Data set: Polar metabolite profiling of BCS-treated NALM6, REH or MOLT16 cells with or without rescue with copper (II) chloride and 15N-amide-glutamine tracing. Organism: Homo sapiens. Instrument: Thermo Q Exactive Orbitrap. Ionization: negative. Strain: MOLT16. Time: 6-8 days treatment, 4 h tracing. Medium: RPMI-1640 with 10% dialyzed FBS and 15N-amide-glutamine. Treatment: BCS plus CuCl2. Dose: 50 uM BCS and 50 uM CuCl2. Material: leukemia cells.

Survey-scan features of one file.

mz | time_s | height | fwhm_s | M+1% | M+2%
247.978 | 253 | 9.7e5 | 5 | - | -
395.008 | 254 | 1.6e6 | 22 | - | -
233.978 | 254 | 1.7e6 | 9 | - | -
139.031 | 254 | 1.5e6 | 14 | - | -
154.996 | 256 | 2.3e6 | 16 | - | -
307.130 | 257 | 1.5e6 | 21 | - | -
824.908 | 257 | 2.3e6 | 6 | - | -
138.944 | 257 | 1.1e6 | 6 | - | -
277.990 | 257 | 9.8e5 | 4 | - | -
258.187 | 258 | 5.5e5 | 22 | - | -
306.962 | 259 | 1.9e6 | 7 | - | -
178.989 | 259 | 1.5e6 | 12 | - | -
78.906 | 259 | 1.2e6 | 6 | - | -
108.005 | 260 | 1.9e6 | 13 | - | -
173.008 | 260 | 1.7e6 | 10 | - | -
201.998 | 260 | 1.3e6 | 7 | - | -
258.020 | 260 | 1.3e6 | 9 | - | -
275.014 | 260 | 1.3e6 | 7 | - | -
260.090 | 260 | 1.1e6 | 9 | - | -
153.041 | 260 | 9.1e5 | 10 | - | -
350.987 | 260 | 8.4e5 | 4 | - | -
123.016 | 262 | 2.3e6 | 10 | - | -
176.019 | 262 | 2.1e6 | 6 | - | -
258.999 | 262 | 1.9e6 | 6 | - | -
416.948 | 262 | 1.0e6 | 6 | - | -
246.970 | 263 | 1.3e6 | 12 | - | -
140.052 | 264 | 1.5e6 | 7 | - | -
259.999 | 264 | 1.2e6 | 9 | - | -
263.972 | 264 | 1.2e6 | 16 | - | -
309.994 | 266 | 6.0e5 | 7 | - | -
258.024 | 266 | 1.7e6 | 10 | - | -
380.986 | 266 | 1.7e6 | 14 | - | -
259.097 | 266 | 1.6e6 | 15 | - | -
146.009 | 266 | 1.3e6 | 7 | - | -
310.978 | 266 | 1.0e6 | 9 | - | -
141.987 | 267 | 2.3e6 | 14 | - | -
277.990 | 267 | 2.2e6 | 12 | - | -
258.016 | 267 | 1.9e6 | 10 | - | -
259.964 | 267 | 1.7e6 | 7 | - | -
200.985 | 267 | 1.6e6 | 13 | - | -
